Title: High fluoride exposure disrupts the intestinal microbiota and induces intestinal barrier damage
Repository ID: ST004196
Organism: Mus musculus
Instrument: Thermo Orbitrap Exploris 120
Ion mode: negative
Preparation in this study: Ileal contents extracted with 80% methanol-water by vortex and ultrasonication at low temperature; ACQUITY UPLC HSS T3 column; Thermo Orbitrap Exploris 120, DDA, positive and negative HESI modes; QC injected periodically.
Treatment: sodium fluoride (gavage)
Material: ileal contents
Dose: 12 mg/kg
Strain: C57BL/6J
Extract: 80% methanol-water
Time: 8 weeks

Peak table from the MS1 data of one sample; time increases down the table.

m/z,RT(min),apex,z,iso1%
475.342,6.84,4.2e5,-,-
511.308,6.84,4.1e5,-,-
673.580,6.84,4.0e5,-,-
128.928,6.84,1.6e6,-,-
834.630,6.84,1.5e6,1,57
405.313,6.84,1.2e6,-,-
617.207,6.84,8.4e5,-,-
729.642,6.84,6.6e5,-,-
84.939,6.84,6.4e5,-,-
386.193,6.84,5.4e5,-,-
655.197,6.84,4.9e5,-,-
470.197,6.84,4.6e5,-,-
269.212,6.84,4.2e5,-,-
455.210,6.85,1.9e6,1,36
133.923,6.85,1.3e6,-,-
452.316,6.85,1.0e6,1,33
764.523,6.85,8.7e5,1,52
446.102,6.85,5.4e5,-,-
297.243,6.85,5.2e5,-,-
391.261,6.85,3.1e6,1,20
433.331,6.85,1.9e6,1,32
604.507,6.85,4.3e5,-,-
215.032,6.85,4.2e5,-,-
407.310,6.85,4.0e5,-,-
117.919,6.86,1.3e6,-,-
549.342,6.86,5.4e5,-,-
572.480,6.86,2.4e6,-,-
724.458,6.86,1.2e6,1,66
640.470,6.86,1.0e6,1,43
481.298,6.86,6.8e5,1,38
800.569,6.86,4.1e5,1,42
690.579,6.86,4.0e5,1,62
426.238,6.86,3.9e5,-,-
654.439,6.87,1.3e6,1,62
650.499,6.87,1.2e6,1,38
590.492,6.87,9.9e5,1,41
574.479,6.87,6.8e5,-,-
641.371,6.87,4.3e5,1,59
718.610,6.87,4.3e5,1,64
365.246,6.87,1.8e6,1,21
598.497,6.87,1.3e6,-,-
541.446,6.88,2.6e6,1,36
427.199,6.88,1.7e6,1,20
529.119,6.88,1.4e6,1,41
425.235,6.88,1.0e6,-,-
132.868,6.88,8.7e5,-,-
573.484,6.88,8.6e5,-,-
672.450,6.88,5.9e5,1,54
726.439,6.88,4.3e5,1,62
680.456,6.88,7.7e5,1,48
722.429,6.88,6.7e5,1,50
644.480,6.88,6.6e5,1,35
599.500,6.88,8.5e5,-,-
341.141,6.88,6.5e5,-,-
412.288,6.88,5.3e5,1,31
132.900,6.89,1.6e6,-,-
100.929,6.89,1.0e6,-,-
512.213,6.89,4.0e5,-,-
100.960,6.90,5.1e5,-,-
197.808,6.91,1.7e6,-,-
199.805,6.91,9.3e5,-,-
373.198,6.91,5.4e5,-,-
396.224,6.92,7.7e5,1,25
703.572,6.92,6.8e5,1,48
423.259,6.92,4.3e5,-,-
433.153,6.92,1.9e6,1,29
94.809,6.92,5.7e5,-,-
195.810,6.93,1.2e6,-,-
689.556,6.93,1.5e6,1,45
153.868,6.93,4.8e5,-,-
144.930,6.95,4.5e5,-,-
234.819,6.95,1.1e6,-,-
603.404,6.95,9.3e5,1,47
848.672,6.97,4.8e5,-,-
236.817,6.98,4.3e5,-,-
200.858,6.98,2.5e6,-,-
847.669,6.98,8.6e5,-,-
244.848,6.99,5.5e5,-,-
201.859,6.99,6.4e5,-,-
100.929,6.99,6.2e5,-,-
391.297,7.00,1.1e6,-,-
409.204,7.00,4.0e5,-,-
135.894,7.01,2.6e6,-,-
711.650,7.01,7.7e5,1,63
102.938,7.01,5.1e5,-,-
685.397,7.01,4.4e5,1,42
603.439,7.02,8.5e5,1,45
635.449,7.02,5.5e5,1,36
418.316,7.02,4.0e5,-,-
423.308,7.02,1.3e6,-,-
667.387,7.02,1.2e6,1,49
405.173,7.03,7.4e5,1,34
395.352,7.03,5.7e5,1,31
100.929,7.03,6.2e5,-,-
502.225,7.04,5.2e5,1,46
402.300,7.05,2.2e6,1,30
776.592,7.07,4.8e5,-,-
616.515,7.07,4.3e5,1,49
100.929,7.08,5.6e5,-,-
379.321,7.09,1.6e6,1,30
453.252,7.09,4.7e5,1,31
407.246,7.10,1.8e6,1,32
116.921,7.12,1.6e6,-,-
368.316,7.12,4.8e5,1,26
98.939,7.14,2.9e6,-,-
417.313,7.14,7.1e5,-,-
449.324,7.14,1.2e6,-,-
100.929,7.14,4.6e5,-,-
312.835,7.15,3.0e6,1,25
117.928,7.15,2.3e6,-,-
528.241,7.18,1.4e6,1,33
377.272,7.18,5.0e5,-,-
483.278,7.19,3.0e6,-,-
116.921,7.19,1.5e6,-,-
284.841,7.19,6.4e5,-,-
100.929,7.19,4.8e5,-,-
117.928,7.21,2.4e6,-,-
451.340,7.21,9.1e5,-,-
385.358,7.21,6.7e5,1,15
299.259,7.22,3.0e6,1,20
379.157,7.22,2.5e6,1,28
399.183,7.22,5.9e5,1,28
425.235,7.25,7.5e5,-,-
431.189,7.25,1.2e6,1,36
439.251,7.26,5.6e5,1,39
394.332,7.27,7.6e5,1,28
100.929,7.29,8.3e5,-,-
494.257,7.29,4.1e5,-,-
248.960,7.29,4.1e5,-,-
102.938,7.30,6.8e5,-,-
816.619,7.30,4.8e5,1,46
443.246,7.31,1.2e6,1,31
484.280,7.31,1.1e6,-,-
100.929,7.31,1.1e6,-,-
635.416,7.31,1.0e6,1,41
602.445,7.31,8.6e5,1,46
419.329,7.31,7.7e5,1,24
230.052,7.31,6.4e5,-,-
714.507,7.31,6.1e5,1,36
521.493,7.31,4.4e5,-,-
700.606,7.31,4.1e5,1,40
716.594,7.31,4.1e5,1,61
557.298,7.31,4.0e5,1,48
353.163,7.31,3.4e6,1,19
411.220,7.31,2.6e6,1,27
118.927,7.31,2.1e6,-,-
596.480,7.31,2.0e6,1,43
606.510,7.31,1.8e6,1,40
165.019,7.31,9.7e5,-,-
623.500,7.31,7.8e5,1,32
187.047,7.31,6.7e5,-,-
728.639,7.31,4.9e5,1,42
215.032,7.31,4.8e5,-,-
718.612,7.31,4.8e5,1,53
130.929,7.31,4.2e5,-,-
477.281,7.31,4.1e5,-,-
84.939,7.31,4.1e5,-,-
574.451,7.31,4.0e5,-,-
588.466,7.31,4.0e5,1,33
114.934,7.32,3.3e6,-,-
452.277,7.32,1.7e6,-,-
678.439,7.32,1.6e6,1,48
594.395,7.32,1.5e6,1,50
100.938,7.32,1.1e6,-,-
605.237,7.32,8.6e5,1,42
283.108,7.32,8.4e5,1,16
572.481,7.32,7.7e5,1,33
187.941,7.32,7.0e5,-,-
637.431,7.32,6.1e5,1,35
195.997,7.32,4.1e5,-,-
833.517,7.32,4.0e5,-,-
442.165,7.32,9.7e5,-,-
194.905,7.32,5.4e5,-,-
416.073,7.32,4.9e5,-,-
479.278,7.32,4.8e5,-,-
385.332,7.32,4.6e5,-,-
100.939,7.32,4.3e5,-,-
232.931,7.32,4.3e5,-,-
128.928,7.32,9.7e5,-,-
418.070,7.32,4.3e5,-,-
374.131,7.33,2.6e6,1,26
585.261,7.33,4.8e5,-,-
257.856,7.34,6.8e5,1,26
144.917,7.34,5.2e5,-,-
419.256,7.35,6.9e5,-,-
328.903,7.36,5.1e5,-,-
260.916,7.37,1.0e6,-,-
410.841,7.38,8.3e5,1,16
292.853,7.38,4.8e5,-,-
551.093,7.38,1.7e6,1,23
408.846,7.38,1.2e6,-,-
403.163,7.38,8.4e5,1,16
98.939,7.39,2.6e6,-,-
330.830,7.39,1.2e6,-,-
701.019,7.39,7.8e5,1,37
699.024,7.39,6.5e5,1,39
442.779,7.39,5.8e5,1,25
334.822,7.39,5.6e5,-,-
558.772,7.39,5.2e5,-,-
312.864,7.39,4.3e5,-,-
848.950,7.39,4.1e5,1,39
555.085,7.39,4.1e5,1,28
148.939,7.39,1.5e6,-,-
296.869,7.39,7.8e5,-,-
480.756,7.39,5.4e5,-,-
556.777,7.39,4.9e5,-,-
478.760,7.39,4.3e5,-,-
482.753,7.39,4.0e5,-,-
638.715,7.40,2.3e6,1,14
636.719,7.40,1.5e6,1,14
104.929,7.40,1.1e6,-,-
332.826,7.40,1.1e6,-,-
516.710,7.40,6.8e5,1,21
642.707,7.40,6.6e5,-,-
298.864,7.40,6.0e5,-,-
514.713,7.40,6.0e5,-,-
150.934,7.40,5.8e5,-,-
496.776,7.40,4.5e5,-,-
357.849,7.40,4.0e5,-,-
102.933,7.40,2.8e6,-,-
366.784,7.40,1.6e6,1,14
337.861,7.40,1.0e6,-,-
90.933,7.40,8.3e5,-,-
196.922,7.40,6.5e5,-,-
130.939,7.40,4.9e5,-,-
485.791,7.40,4.7e5,-,-
786.645,7.40,4.5e5,1,39
150.916,7.40,4.2e5,-,-
339.858,7.40,4.0e5,-,-
322.886,7.40,1.7e6,1,7
362.874,7.40,1.5e6,1,28
626.224,7.40,1.2e6,1,28
470.817,7.40,9.4e5,-,-
472.812,7.40,7.7e5,-,-
189.931,7.40,5.9e5,-,-
174.956,7.41,2.1e6,-,-
384.160,7.41,1.4e6,1,23
351.866,7.41,7.2e5,1,14
323.872,7.41,5.8e5,-,-
218.853,7.41,1.8e6,-,-
174.864,7.41,1.5e6,-,-
486.789,7.41,1.4e6,1,24
176.859,7.41,6.4e5,-,-
220.849,7.41,6.2e5,-,-
320.886,7.41,4.9e5,-,-
507.272,7.42,3.3e6,1,31
174.926,7.42,5.8e5,-,-
571.288,7.42,5.5e5,1,24
496.267,7.42,5.5e5,-,-
189.851,7.42,4.4e5,-,-
438.783,7.42,1.3e6,-,-
440.782,7.42,6.8e5,-,-
599.319,7.42,5.0e5,1,33
796.533,7.42,4.9e5,1,48
129.936,7.43,2.9e6,-,-
478.293,7.43,1.9e6,1,26
121.999,7.43,1.4e6,-,-
484.789,7.43,7.1e5,-,-
85.946,7.43,4.1e5,-,-
624.224,7.43,1.3e6,-,-
526.305,7.43,6.3e5,1,17
364.783,7.43,5.8e5,1,19
349.866,7.44,4.9e5,-,-
91.004,7.45,2.7e6,-,-
279.614,7.45,5.4e5,-,-
514.284,7.45,2.5e6,1,32
221.085,7.45,4.4e5,-,-
149.994,7.46,5.7e5,-,-
625.226,7.46,5.2e5,-,-
464.709,7.46,4.7e5,-,-
494.789,7.47,9.7e5,-,-
317.640,7.47,5.9e5,-,-
436.784,7.47,5.2e5,1,25
135.895,7.47,4.7e5,-,-
288.858,7.47,1.2e6,-,-
201.859,7.47,1.1e6,-,-
161.913,7.47,5.5e5,-,-
260.108,7.47,4.9e5,-,-
199.851,7.48,3.6e6,1,21
416.703,7.48,2.4e6,1,40
314.783,7.48,1.4e6,1,21
244.848,7.48,1.1e6,-,-
299.776,7.48,9.2e5,-,-
462.708,7.48,8.1e5,1,34
198.864,7.48,6.6e5,-,-
227.900,7.48,4.2e5,-,-
261.850,7.48,2.8e6,-,-
217.854,7.48,2.4e6,-,-
234.819,7.48,2.4e6,-,-
346.579,7.48,2.1e6,2,40
246.863,7.48,1.6e6,-,-
214.859,7.48,1.3e6,-,-
136.891,7.48,1.2e6,-,-
257.856,7.48,1.2e6,-,-
236.817,7.48,8.4e5,-,-
434.713,7.48,7.5e5,1,29
235.827,7.48,6.5e5,-,-
488.633,7.48,5.9e5,1,48
235.820,7.48,5.5e5,-,-
414.708,7.48,5.0e5,1,32
341.718,7.48,4.6e5,-,-
219.832,7.48,4.3e5,-,-
259.855,7.48,4.1e5,-,-
396.541,7.48,4.1e5,2,36
91.004,7.48,3.3e6,-,-
289.121,7.48,1.7e6,-,-
306.749,7.48,8.0e5,1,24
253.793,7.48,6.3e5,-,-
255.790,7.48,4.9e5,-,-
433.705,7.48,4.6e5,-,-
297.733,7.48,4.5e5,-,-
748.085,7.48,4.5e5,1,50
256.846,7.48,4.4e5,-,-
287.775,7.48,4.3e5,-,-
262.850,7.48,4.2e5,-,-
112.985,7.49,2.4e6,-,-
197.808,7.49,1.5e6,-,-
280.824,7.49,1.3e6,1,16
195.810,7.49,1.2e6,-,-
199.805,7.49,8.0e5,-,-
153.868,7.49,6.6e5,-,-
236.834,7.49,4.6e5,-,-
155.865,7.49,4.2e5,-,-
407.780,7.49,8.1e5,-,-
91.004,7.50,3.1e6,-,-
466.794,7.50,8.7e5,-,-
289.616,7.50,4.5e5,2,50
119.907,7.50,1.6e6,-,-
165.894,7.50,8.4e5,-,-
163.897,7.51,2.4e6,-,-
287.611,7.51,9.5e5,-,-
188.933,7.51,6.2e5,-,-
362.783,7.51,6.0e5,-,-
121.904,7.51,4.6e5,-,-
592.225,7.52,5.3e5,1,36
305.124,7.52,1.4e6,2,29
286.603,7.52,8.5e5,-,-
308.864,7.52,5.6e5,-,-
336.858,7.53,3.5e6,-,-
215.002,7.53,1.1e6,2,18
334.863,7.53,4.9e5,-,-
297.110,7.53,4.7e5,-,-
656.714,7.53,5.6e5,1,32
694.165,7.54,1.8e6,1,32
199.996,7.54,1.6e6,2,22
208.991,7.54,8.5e5,2,19
482.788,7.54,6.2e5,1,29
693.156,7.54,4.2e5,-,-
616.222,7.54,4.0e5,1,38
102.949,7.54,8.4e5,-,-
213.976,7.54,5.4e5,2,21
434.021,7.54,4.8e5,-,-
315.624,7.54,4.3e5,2,35
462.053,7.55,7.8e5,1,22
416.995,7.55,6.5e5,-,-
639.298,7.55,4.7e5,-,-
511.792,7.56,7.1e5,-,-
180.899,7.57,8.4e5,-,-
453.785,7.57,5.1e5,1,22
326.829,7.60,6.1e5,-,-
132.868,7.61,6.1e5,-,-
206.972,7.61,6.1e5,-,-
75.009,7.62,1.0e6,-,-
134.865,7.62,5.0e5,-,-
75.009,7.66,1.1e6,-,-
89.024,7.74,2.2e6,-,-
75.009,7.76,1.2e6,-,-
89.024,7.77,2.3e6,-,-
96.960,7.78,7.8e5,-,-
75.009,7.81,1.2e6,-,-
145.930,7.84,2.6e6,-,-
89.024,7.87,2.5e6,-,-
96.960,7.87,1.0e6,-,-
75.009,7.89,1.2e6,-,-
87.009,7.94,1.1e6,-,-
87.009,7.96,1.1e6,-,-
